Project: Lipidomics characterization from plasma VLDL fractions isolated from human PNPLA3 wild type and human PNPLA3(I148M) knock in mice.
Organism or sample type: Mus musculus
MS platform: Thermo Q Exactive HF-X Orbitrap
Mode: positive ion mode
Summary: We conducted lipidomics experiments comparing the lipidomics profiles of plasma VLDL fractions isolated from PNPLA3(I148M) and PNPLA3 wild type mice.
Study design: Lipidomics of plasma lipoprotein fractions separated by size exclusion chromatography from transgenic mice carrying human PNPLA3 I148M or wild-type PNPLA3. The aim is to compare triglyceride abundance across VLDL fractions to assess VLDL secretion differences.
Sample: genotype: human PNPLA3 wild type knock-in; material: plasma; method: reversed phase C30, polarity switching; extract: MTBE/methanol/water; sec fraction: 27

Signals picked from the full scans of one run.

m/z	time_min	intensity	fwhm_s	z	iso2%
744.5907	13.92	4.9e6	11	1	10
208.8963	13.92	1.3e6	10	-	-
734.5701	13.93	5.6e7	10	1	12
731.6068	13.93	9.7e6	9	1	11
756.5521	13.96	2.3e6	8	1	-
812.6077	13.96	1.4e6	10	1	-
726.5444	13.98	1.2e6	7	1	-
760.6513	14.04	2.0e6	11	1	-
760.6908	14.04	1.3e6	11	-	-
782.5676	14.05	2.3e7	12	1	-
783.0699	14.05	1.3e6	9	1	-
760.5862	14.06	5.9e8	10	1	12
771.5760	14.08	2.3e6	10	2	-
798.6014	14.08	1.8e6	12	1	18
786.6015	14.17	4.6e7	14	1	13
808.5835	14.17	2.6e6	22	-	-
707.6067	14.17	2.6e6	8	1	13
783.6364	14.17	2.1e6	10	1	14
723.6021	14.18	5.4e6	8	1	15
253.0907	14.18	2.2e6	10	-	-
792.5544	14.21	8.2e6	7	1	20
809.5885	14.21	1.3e6	18	-	-
832.5832	14.27	1.8e7	11	1	-
810.6019	14.28	5.3e8	10	1	15
202.6457	14.28	5.7e6	10	2	-
202.8963	14.28	3.1e6	10	-	-
821.5910	14.28	2.3e6	10	-	-
757.6222	14.28	2.1e6	9	1	15
202.9025	14.30	2.2e6	10	-	-
424.7775	14.30	1.3e6	10	2	-
833.0862	14.30	1.2e6	10	-	-
202.6518	14.31	4.5e6	10	2	-
810.6912	14.31	4.4e6	10	1	-
810.6732	14.33	4.5e6	9	1	-
822.0936	14.33	2.5e6	9	2	-
837.6203	14.37	6.1e6	19	1	-
723.6019	14.38	3.6e6	8	1	12
707.6068	14.38	1.7e6	9	-	-
1005.8578	14.43	2.3e7	6	1	25
1027.9136	14.43	3.7e6	6	1	31
1043.9438	14.43	1.8e6	7	1	23
809.6538	14.43	1.6e6	10	-	-
1021.8320	14.43	1.4e6	6	1	29
1068.9457	14.43	1.2e6	6	1	27
983.8760	14.44	4.1e7	9	1	28
550.6290	14.44	7.4e6	7	1	10
1071.9399	14.44	6.9e6	7	1	28
1000.9024	14.44	2.9e6	9	1	22
963.9073	14.47	8.6e6	9	1	20
786.6020	14.53	6.5e8	10	1	13
808.5834	14.53	2.3e7	11	1	-
824.5561	14.53	1.5e6	7	-	-
797.5911	14.54	2.7e6	10	2	-
809.0846	14.54	1.1e6	11	-	-
768.5550	14.60	1.5e7	7	1	13
818.6067	14.69	1.9e6	11	1	-
1005.8580	14.71	6.8e6	30	1	24
848.6173	14.81	2.5e6	11	1	17
744.5552	14.84	4.8e6	7	1	15
796.6223	14.85	1.8e6	13	1	12
824.6159	14.87	1.6e6	14	1	19
822.6367	14.87	1.2e6	17	1	-
774.6019	14.93	5.4e6	12	1	12
836.6171	14.97	5.1e6	11	1	-
812.6175	14.99	6.6e7	11	1	15
758.2228	14.99	1.1e7	7	1	57
776.5600	15.00	8.5e6	7	1	14
820.6225	15.03	3.3e6	12	1	-
794.6069	15.11	1.4e6	13	1	-
720.5912	15.15	2.7e6	13	1	17
746.6068	15.17	7.3e6	17	1	11
225.1711	15.18	4.1e6	409	1	-
824.6175	15.20	6.2e6	11	1	17
778.5758	15.32	7.5e6	7	1	15
800.6176	15.42	1.2e7	13	1	14
752.5598	15.42	3.9e6	8	1	13
839.6367	15.42	1.4e6	12	-	-
796.6226	15.48	4.3e6	13	1	17
838.6332	15.48	2.5e6	12	-	-
785.6544	15.57	7.8e6	11	1	14
862.6332	15.66	1.4e6	11	1	-
762.6017	15.70	9.9e6	11	1	13
759.6385	15.71	4.5e6	11	1	12
754.5756	15.71	4.5e6	7	1	13
772.6225	15.71	2.6e6	12	1	12
788.6176	15.77	6.9e7	12	1	13
811.6697	15.81	2.4e7	10	1	14
605.5844	15.89	1.9e6	6	1	7
610.5407	15.89	1.6e6	5	1	-
730.5757	15.93	2.2e6	8	1	11
838.6333	16.02	3.4e6	11	1	24
785.6543	16.06	7.0e6	11	1	13
832.2419	16.14	9.4e6	6	1	71
814.6332	16.24	5.0e6	12	1	16
799.6701	16.33	5.2e6	10	1	14
802.6332	16.54	1.3e6	13	1	14
773.6542	16.55	2.2e6	11	1	-
804.5918	16.55	2.2e6	7	1	-
848.6541	16.62	1.2e6	13	1	-
799.6700	16.78	2.1e6	11	1	16
806.6069	16.80	3.1e6	7	1	16
780.5909	16.87	1.4e6	6	1	17
813.6855	16.93	7.9e7	9	1	15
835.6671	16.93	3.1e6	9	1	15
745.6571	16.93	1.4e6	8	1	14
723.6021	16.95	1.0e7	45	1	13
824.6533	16.95	1.5e6	13	1	-
906.2605	16.96	6.7e6	6	1	78
707.6070	16.96	4.3e6	344	1	-
816.6487	17.02	1.4e6	18	1	15
691.6119	17.07	3.6e6	8	1	11
686.6572	17.07	2.9e6	8	1	10
669.6299	17.07	2.0e6	8	1	-
757.6940	17.07	1.3e6	8	1	-
790.6330	17.08	1.6e6	12	1	13
782.6069	17.10	3.8e6	7	1	18
810.6861	17.13	1.7e6	6	1	20
800.6529	17.14	1.2e6	12	1	17
787.6698	17.16	3.6e7	9	1	15
809.6531	17.16	1.3e6	8	-	-
758.6067	17.27	1.7e6	7	1	-
784.6673	17.32	1.8e6	6	1	-
815.6948	17.39	1.2e6	11	1	-
209.1762	17.45	1.4e6	415	-	-
981.2802	17.59	5.4e6	6	1	53
980.2796	17.59	5.3e6	6	-	-
801.6855	17.77	9.0e6	11	1	14
989.8631	17.90	3.7e6	7	1	23
967.8812	17.90	3.4e6	7	1	55
648.6296	17.96	2.0e6	6	1	12
1054.2984	18.11	5.1e6	6	1	98
622.6141	18.14	1.5e6	5	1	-
815.7011	18.29	1.9e7	10	1	15
989.8632	18.45	6.7e6	7	1	25
967.8814	18.45	5.8e6	8	1	47
947.9125	18.45	1.4e6	7	1	24
1128.3175	18.55	4.0e6	5	1	-
758.5702	18.87	1.1e6	5	-	-
650.6453	19.06	1.7e6	6	1	11
940.7404	19.12	1.7e6	5	1	26
812.6561	19.27	1.7e6	6	1	22
966.7557	19.35	5.0e6	6	1	27
971.7111	19.35	1.3e6	6	1	24
916.7401	19.35	1.2e6	11	1	21
327.2505	19.49	2.3e6	230	-	-
942.7558	19.57	1.2e7	6	1	22
947.7110	19.57	2.6e6	6	1	20
992.7714	19.59	7.4e6	5	1	24
997.7268	19.59	1.4e6	6	1	27
892.7401	19.68	1.2e6	8	1	-
918.7557	19.78	6.2e6	13	1	23
923.7110	19.78	1.4e6	13	-	-
968.7715	19.79	2.0e7	5	1	24
973.7267	19.79	3.3e6	6	1	23
1039.8090	19.79	1.6e6	6	1	29
944.7715	19.98	2.9e7	5	1	23
949.7264	19.98	4.5e6	7	1	25
1015.8087	19.98	2.3e6	6	1	25
994.7871	20.10	7.0e6	5	1	25
894.7555	20.10	5.5e6	8	1	21
868.7400	20.10	2.4e6	7	1	-
918.7557	20.11	2.0e6	7	1	-
968.7711	20.13	2.5e6	6	1	-
925.7263	20.19	2.5e6	12	1	23
217.1047	20.25	1.7e6	418	-	-
844.7396	20.26	2.8e6	17	1	22
875.7111	20.26	1.7e6	8	1	22
870.7554	20.27	1.1e7	7	1	21
970.7868	20.29	2.1e7	5	1	27
975.7421	20.29	2.2e6	5	1	25
1041.8246	20.29	1.6e6	5	1	28
991.8087	20.29	1.1e6	12	-	-
894.7555	20.30	1.1e7	6	1	-
899.7113	20.30	1.5e6	5	1	-
944.7710	20.32	4.9e6	6	1	-
901.7259	20.36	2.2e6	10	1	-
946.7868	20.46	5.3e7	6	1	24
951.7422	20.46	4.3e6	6	1	24
1017.8243	20.46	3.4e6	6	1	31
870.7554	20.48	1.7e7	6	1	18
875.7112	20.48	1.8e6	9	1	-
941.7924	20.48	1.4e6	7	1	21
996.8017	20.48	1.3e6	6	1	-
920.7713	20.49	5.8e7	5	1	24
925.7264	20.49	5.3e6	7	1	-
991.8085	20.49	4.2e6	5	1	29
858.7556	20.57	1.3e6	7	1	26
884.7714	20.57	1.1e6	6	1	22
271.1516	20.58	2.2e6	420	1	-
343.1727	20.58	1.7e6	387	-	-
922.7870	20.64	4.1e7	8	1	22
927.7422	20.64	4.6e6	7	1	20
993.8242	20.64	3.0e6	8	1	23
896.7714	20.67	4.1e7	6	1	-
901.7264	20.67	4.2e6	6	1	-
967.8086	20.67	3.1e6	6	1	-
972.8023	20.71	3.0e6	18	1	-
846.7556	20.74	2.8e7	7	1	19
917.7925	20.74	2.2e6	6	1	23
738.6042	20.74	1.3e6	15	1	16
